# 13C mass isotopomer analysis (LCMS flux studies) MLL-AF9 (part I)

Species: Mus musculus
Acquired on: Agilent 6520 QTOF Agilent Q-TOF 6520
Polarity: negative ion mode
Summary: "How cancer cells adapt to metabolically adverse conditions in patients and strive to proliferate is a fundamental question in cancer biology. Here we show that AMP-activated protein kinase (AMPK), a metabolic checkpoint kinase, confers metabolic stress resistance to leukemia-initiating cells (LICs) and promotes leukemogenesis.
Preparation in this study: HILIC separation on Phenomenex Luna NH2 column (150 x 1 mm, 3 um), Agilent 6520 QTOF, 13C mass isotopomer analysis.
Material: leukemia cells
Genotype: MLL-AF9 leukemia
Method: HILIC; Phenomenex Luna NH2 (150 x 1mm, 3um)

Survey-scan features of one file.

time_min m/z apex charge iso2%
9.31 914.582 1.6e3 - -
9.32 248.042 2.0e3 - -
9.32 823.603 1.2e3 - -
9.34 581.074 2.2e3 - -
9.34 210.932 1.9e3 - -
9.34 658.566 1.7e3 - -
9.34 144.869 1.6e3 - -
9.34 288.067 1.4e3 - -
9.34 176.048 1.3e3 - -
9.34 687.603 1.2e3 - -
9.36 871.684 2.3e3 - -
9.36 509.225 1.8e3 - -
9.36 571.497 1.2e3 - -
9.37 465.142 3.2e3 - -
9.37 807.565 2.5e3 1 -
9.37 631.506 1.7e3 - -
9.37 662.532 1.4e3 - -
9.37 321.077 1.3e3 - -
9.37 874.372 1.2e3 - -
9.39 772.518 3.4e3 - -
9.39 445.136 2.0e3 - -
9.39 230.113 1.8e3 - -
9.39 130.043 1.7e3 - -
9.39 523.110 1.4e3 - -
9.41 347.090 2.3e3 - -
9.41 304.062 1.3e3 - -
9.42 322.079 2.6e3 1 -
9.42 868.407 2.4e3 1 -
9.42 391.287 2.1e3 - -
9.42 289.061 1.8e3 - -
9.42 742.531 1.4e3 - -
9.44 248.043 1.9e3 - -
9.44 840.399 1.7e3 - -
9.44 193.051 1.2e3 - -
9.46 311.169 1.2e3 - -
9.47 503.097 3.1e3 - -
9.47 763.566 2.7e3 - -
9.47 821.622 1.8e3 - -
9.47 176.051 1.7e3 - -
9.47 872.677 1.2e3 - -
9.49 850.644 1.7e3 - -
9.51 745.541 2.4e3 - -
9.51 293.176 1.3e3 - -
9.52 178.049 3.0e3 - -
9.52 70.030 2.3e3 - -
9.52 401.046 1.6e3 - -
9.52 316.059 1.5e3 - -
9.52 271.154 1.4e3 - -
9.52 687.607 1.2e3 - -
9.54 782.553 1.9e3 1 -
9.54 171.138 1.6e3 - -
9.56 189.004 2.7e3 - -
9.56 716.515 1.9e3 - -
9.56 773.523 1.7e3 - -
9.57 217.006 3.3e3 - -
9.57 443.233 2.4e3 - -
9.57 466.140 1.5e3 - -
9.57 346.092 1.3e3 - -
9.57 599.233 1.2e3 - -
9.59 95.024 3.3e3 - -
9.59 229.082 1.7e3 - -
9.61 504.097 1.3e3 - -
9.61 121.029 1.2e3 - -
9.62 133.051 1.5e3 - -
9.62 818.572 1.5e3 - -
9.62 577.499 1.2e3 - -
9.62 517.267 1.2e3 - -
9.64 215.032 2.0e3 - -
9.64 193.042 1.6e3 - -
9.66 744.545 4.5e3 - -
9.66 164.038 3.8e3 - -
9.66 276.051 1.7e3 - -
9.66 872.582 1.2e3 1 -
9.67 330.079 2.2e3 - -
9.67 821.627 2.0e3 - -
9.67 658.569 1.4e3 - -
9.69 423.093 1.8e3 - -
9.71 998.481 1.2e3 1 -
9.71 571.495 1.2e3 - -
9.72 389.120 1.7e3 - -
9.72 515.273 1.4e3 - -
9.72 333.107 1.4e3 - -
9.74 620.437 1.9e3 - -
9.74 822.614 1.9e3 - -
9.74 304.066 1.2e3 - -
9.74 263.053 1.2e3 - -
9.76 782.561 1.6e3 - -
9.77 155.066 1.7e3 - -
9.77 317.093 1.6e3 - -
9.77 189.087 1.5e3 - -
9.77 515.274 1.2e3 - -
9.79 331.108 2.7e3 - -
9.79 347.090 2.4e3 - -
9.79 271.099 1.8e3 - -
9.79 195.033 1.4e3 - -
9.79 823.615 1.3e3 - -
9.81 274.051 3.7e3 - -
9.81 218.085 3.7e3 - -
9.81 260.918 1.9e3 - -
9.81 445.223 1.6e3 - -
9.82 395.272 1.4e3 - -
9.86 465.148 2.9e3 - -
9.86 283.263 2.8e3 - -
9.86 330.084 2.0e3 - -
9.86 185.057 1.3e3 - -
9.86 311.167 1.2e3 - -
9.87 255.232 3.8e3 - -
9.87 580.081 1.6e3 - -
9.89 283.065 3.2e3 - -
9.89 173.088 2.1e3 - -
9.89 219.094 2.1e3 - -
9.89 344.143 1.2e3 - -
9.91 766.535 1.3e3 - -
9.91 195.031 1.3e3 - -
9.92 111.019 1.8e3 - -
9.92 724.519 1.7e3 - -
9.92 401.043 1.5e3 - -
9.92 889.598 1.2e3 - -
9.94 330.080 2.4e3 - -
9.94 276.933 1.9e3 - -
9.94 281.113 1.4e3 - -
9.96 741.526 3.3e3 - -
9.96 259.921 2.8e3 - -
9.96 219.097 1.9e3 - -
9.96 143.101 1.6e3 - -
9.97 248.044 2.1e3 - -
9.97 329.924 1.2e3 - -
9.99 313.906 1.4e3 - -
9.99 782.556 1.3e3 - -
10.01 465.142 2.8e3 - -
10.02 745.550 2.3e3 - -
10.02 306.073 1.9e3 - -
10.02 822.607 1.9e3 1 -
10.02 210.995 1.6e3 - -
10.04 162.041 2.3e3 - -
10.06 345.089 4.9e3 - -
10.06 155.063 1.7e3 - -
10.06 864.579 1.7e3 1 -
10.06 304.068 1.3e3 - -
10.06 515.279 1.2e3 - -
10.07 288.067 1.6e3 - -
10.07 517.261 1.2e3 - -
10.09 261.056 3.0e3 - -
10.11 388.130 3.1e3 - -
10.11 745.554 1.8e3 - -
10.11 194.904 1.8e3 - -
10.11 792.559 1.7e3 - -
10.12 347.090 2.2e3 - -
10.14 283.265 2.2e3 - -
10.14 400.051 1.3e3 - -
10.16 272.005 2.5e3 - -
10.16 140.011 2.3e3 - -
10.16 466.149 1.4e3 - -
10.16 422.112 1.2e3 - -
10.19 276.047 1.5e3 - -
10.21 329.092 3.1e3 - -
10.21 306.073 1.6e3 - -
10.21 333.102 1.4e3 - -
10.22 389.122 1.9e3 - -
10.24 316.064 1.7e3 - -
10.24 862.610 1.2e3 - -
10.26 331.102 4.0e3 - -
10.26 332.071 2.5e3 - -
10.26 330.085 2.4e3 - -
10.26 271.154 1.3e3 - -
10.27 317.095 1.8e3 - -
10.27 837.542 1.8e3 - -
10.27 161.842 1.6e3 - -
10.27 769.539 1.5e3 - -
10.29 465.149 2.6e3 - -
10.31 383.113 2.9e3 - -
10.31 303.077 1.4e3 - -
10.31 304.064 1.2e3 - -
10.32 770.534 1.7e3 1 -
10.32 128.036 1.6e3 - -
10.32 195.032 1.4e3 - -
10.34 198.953 2.2e3 - -
10.34 267.095 1.4e3 - -
10.34 516.151 1.3e3 - -
10.36 303.080 1.2e3 - -
10.37 208.028 2.3e3 - -
10.37 818.584 2.3e3 - -
10.37 289.065 1.5e3 - -
10.37 422.109 1.3e3 - -
10.37 130.050 1.2e3 - -
10.39 327.031 3.4e3 - -
10.39 261.054 2.5e3 - -
10.39 316.062 1.5e3 - -
10.39 850.642 1.4e3 - -
10.39 316.979 1.2e3 - -
10.42 261.057 2.5e3 - -
10.42 432.122 1.5e3 - -
10.44 248.043 2.0e3 - -
10.44 820.625 1.6e3 - -
10.44 289.061 1.4e3 - -
10.46 332.074 2.1e3 - -
10.47 406.156 1.4e3 - -
10.49 768.532 3.4e3 - -
10.51 239.002 1.7e3 - -
10.51 431.173 1.4e3 - -
